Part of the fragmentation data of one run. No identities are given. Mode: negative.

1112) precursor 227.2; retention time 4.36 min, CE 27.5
167.2(11)
181.3(7)
182.2(8)
183.2(21)
184.1(100)
185.2(10)
227.2(13)

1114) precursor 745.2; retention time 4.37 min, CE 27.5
699.8(11)
703.7(5)
710.1(10)
734.9(100)
735.8(40)

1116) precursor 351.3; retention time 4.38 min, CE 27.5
100.9(10)
113.0(23)
119.0(16)
121.1(5)
130.9(17)
143.0(33)
149.0(14)
161.0(30)
179.0(100)
189.1(22)
233.1(12)
259.2(6)
288.2(5)
289.0(8)
305.1(4)
306.1(14)
307.2(20)
308.3(8)
310.9(13)
315.2(17)
318.3(6)
319.1(5)
332.2(4)
333.3(55)
334.1(7)
337.0(7)

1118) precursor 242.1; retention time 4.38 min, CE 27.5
73.9(6)
86.0(7)
167.1(14)
180.1(100)
181.2(11)
197.0(9)
198.2(16)
212.8(8)
224.0(22)
225.0(10)

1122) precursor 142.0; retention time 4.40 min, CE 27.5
59.0(1)
70.8(3)
96.9(3)
97.9(1)
99.0(2)
100.9(3)
102.0(1)
111.1(1)
113.0(4)
123.0(1)
127.1(4)
133.2(2)
142.1(100)

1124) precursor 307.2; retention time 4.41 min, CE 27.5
233.2(6)
257.2(4)
259.2(100)
260.3(19)
261.1(93)
262.2(20)
263.1(6)
279.1(7)
289.2(6)

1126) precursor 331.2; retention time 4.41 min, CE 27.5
162.0(37)
189.2(5)
243.2(33)
244.1(6)
253.3(6)
269.2(69)
270.2(10)
287.2(100)
288.3(20)
313.1(36)
314.2(7)

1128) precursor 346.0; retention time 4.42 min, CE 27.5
266.0(100)
267.1(17)

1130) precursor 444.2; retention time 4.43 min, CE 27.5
128.0(40)
146.0(61)
147.0(5)
253.1(5)
271.1(21)
314.3(8)
315.3(63)
316.3(10)
399.2(11)
400.3(33)
401.2(7)
425.2(7)
426.2(100)
427.4(37)

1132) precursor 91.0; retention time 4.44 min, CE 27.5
58.9(7)
71.0(9)
88.9(4)
91.0(100)

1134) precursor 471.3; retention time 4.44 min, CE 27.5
154.0(16)
309.4(5)
313.1(12)
328.1(4)
334.3(21)
341.3(7)
345.2(14)
354.5(7)
355.5(10)
357.0(10)
357.9(18)
367.6(9)
383.3(14)
389.7(4)
393.1(4)
394.3(6)
396.8(9)
397.5(5)
409.5(5)
410.2(12)
412.1(18)
426.0(17)
427.0(100)
428.0(16)
440.3(5)
442.9(21)
452.4(22)
453.2(59)
454.3(40)

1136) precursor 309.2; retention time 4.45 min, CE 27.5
247.1(100)
248.3(14)
291.2(53)
292.2(8)

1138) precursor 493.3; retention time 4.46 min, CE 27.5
373.4(24)
374.4(6)
449.0(4)
475.2(100)
476.3(35)
493.0(4)

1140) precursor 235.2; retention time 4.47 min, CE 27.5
78.9(100)
99.8(4)
121.1(7)
178.3(6)
191.1(65)
192.2(4)
195.0(9)
212.7(7)
217.2(8)
220.1(58)

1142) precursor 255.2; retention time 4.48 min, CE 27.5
183.8(6)
209.1(9)
210.0(28)
211.1(100)
212.2(51)
222.0(5)
224.0(7)
226.3(7)
227.1(5)
233.3(5)
236.0(5)
237.1(27)
238.6(10)
246.1(6)
255.4(15)

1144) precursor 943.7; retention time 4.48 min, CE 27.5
474.3(6)
492.3(11)
618.5(29)
619.7(22)
620.4(100)
621.4(37)
622.4(8)
638.4(11)
642.4(9)
656.8(4)
739.7(24)
740.5(5)
752.6(5)
761.3(49)
762.2(6)
790.2(5)
810.8(4)
838.6(7)
848.9(18)
850.2(7)
851.3(7)
852.6(5)
868.5(4)
870.5(38)
871.2(23)
872.2(6)
898.1(10)
907.6(13)
908.6(7)
909.6(4)
912.6(5)
924.0(19)
924.7(6)
925.8(5)
927.8(8)
934.5(5)

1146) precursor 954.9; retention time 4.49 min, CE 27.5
600.5(5)
618.4(28)
619.4(14)
620.5(13)
642.3(65)
643.4(24)
645.5(7)
653.4(5)
738.6(4)
750.7(4)
755.6(5)
772.1(8)
822.3(6)
835.1(4)
849.8(7)
851.5(6)
881.7(10)
917.2(6)
919.3(5)
922.7(10)
928.7(30)
929.8(9)
930.6(8)
931.8(23)
935.5(5)
936.9(39)
937.6(100)
938.5(8)
940.2(5)
945.6(22)
946.5(9)

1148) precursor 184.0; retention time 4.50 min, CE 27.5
56.9(8)
68.8(12)
89.0(51)
100.9(18)
113.2(6)
122.0(4)
125.1(10)
137.2(7)
139.1(100)
140.2(21)
141.0(13)
151.2(5)
153.2(7)
155.2(5)
165.1(29)
166.1(5)

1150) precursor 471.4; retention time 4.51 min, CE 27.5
195.0(6)
331.2(8)
408.3(5)
426.3(14)
427.2(9)
452.3(14)
453.4(100)
454.3(14)

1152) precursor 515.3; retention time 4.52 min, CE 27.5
411.3(25)
412.3(8)
497.3(100)
498.2(28)

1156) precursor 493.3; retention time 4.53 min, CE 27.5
373.3(34)
374.2(10)
430.5(4)
446.4(6)
448.2(8)
449.5(6)
457.3(16)
475.2(100)
476.3(31)

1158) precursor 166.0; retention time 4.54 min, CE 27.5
96.8(12)
106.9(5)
120.9(41)
121.9(5)
122.9(20)
133.2(5)
136.2(9)
137.1(20)
147.2(7)
148.9(100)
150.0(18)
151.0(8)
157.3(38)
166.0(47)

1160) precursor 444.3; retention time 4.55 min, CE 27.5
127.9(25)
146.0(58)
181.2(11)
225.1(15)
234.1(5)
271.1(20)
282.1(4)
314.1(31)
315.3(26)
316.2(6)
338.5(4)
339.2(5)
346.3(4)
382.2(11)
383.1(6)
399.2(9)
400.3(94)
401.2(35)
425.5(20)
426.2(100)
427.3(23)

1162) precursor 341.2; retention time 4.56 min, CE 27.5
223.0(100)
241.2(5)
297.2(21)
298.2(18)

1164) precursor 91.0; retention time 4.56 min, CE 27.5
59.1(4)
71.0(6)
89.0(3)
90.9(100)

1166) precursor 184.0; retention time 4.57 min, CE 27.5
57.1(8)
69.0(6)
89.0(88)
97.1(11)
101.1(25)
102.2(5)
112.9(7)
123.0(8)
123.9(4)
125.0(8)
133.1(6)
138.9(100)
140.0(24)
141.0(7)
142.7(4)
153.0(11)
155.0(21)
165.0(45)
167.1(18)

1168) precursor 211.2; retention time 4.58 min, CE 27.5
154.0(100)
167.1(42)

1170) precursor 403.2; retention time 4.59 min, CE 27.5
119.0(5)
130.9(6)
143.0(7)
149.0(6)
161.0(6)
179.1(11)
223.1(100)
224.1(15)
334.7(8)
341.1(6)
344.0(4)
358.3(10)
371.0(7)
384.3(5)
385.4(12)

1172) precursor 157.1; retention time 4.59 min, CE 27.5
112.9(1)
157.1(100)

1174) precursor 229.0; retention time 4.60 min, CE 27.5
138.1(5)
167.0(5)
183.0(19)
184.7(100)
188.9(95)
210.5(6)
211.1(32)
212.1(5)
229.3(8)

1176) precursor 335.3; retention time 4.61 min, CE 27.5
187.2(5)
257.2(6)
273.2(11)
275.3(11)
290.4(5)
291.2(10)
292.2(5)
295.0(100)
316.1(8)
317.3(18)

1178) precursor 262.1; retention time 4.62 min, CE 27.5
80.0(16)
181.0(100)
182.0(5)

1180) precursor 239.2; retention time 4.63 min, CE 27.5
129.0(72)
195.2(5)
221.1(100)
222.2(7)

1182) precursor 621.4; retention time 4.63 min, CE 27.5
535.5(100)
536.5(28)
559.5(61)
560.5(27)
603.4(51)
604.5(13)

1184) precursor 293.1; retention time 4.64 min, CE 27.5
221.1(26)
236.1(100)

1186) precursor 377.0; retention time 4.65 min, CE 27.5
315.1(100)
358.8(10)

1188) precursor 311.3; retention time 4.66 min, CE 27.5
249.3(100)
250.3(8)
293.2(28)

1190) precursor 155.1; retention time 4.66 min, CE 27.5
71.1(1)
98.8(2)
110.0(1)
111.0(6)
112.1(2)
113.1(1)
115.0(1)
125.0(1)
126.5(2)
127.2(8)
128.1(1)
131.2(1)
136.1(1)
137.1(4)
146.3(4)
155.1(100)

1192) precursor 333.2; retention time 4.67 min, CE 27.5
203.2(4)
205.1(8)
217.1(4)
283.2(5)
285.2(59)
286.4(16)
287.2(100)
288.2(18)
315.3(6)

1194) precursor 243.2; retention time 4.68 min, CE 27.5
125.0(100)
169.0(22)

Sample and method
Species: Rattus norvegicus
Instrument: Thermo Q Exactive Orbitrap
Study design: Study of cerebral metabolite pools in rat brain after acute cocaine injection and after withdrawal following repeated cocaine, compared with controls.
Material: brain tissue
Method: negative mode, reversed phase C18-PFP
Sample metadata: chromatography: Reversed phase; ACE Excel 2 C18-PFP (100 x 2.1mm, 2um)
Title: Cocaine administration and withdrawal
Accession: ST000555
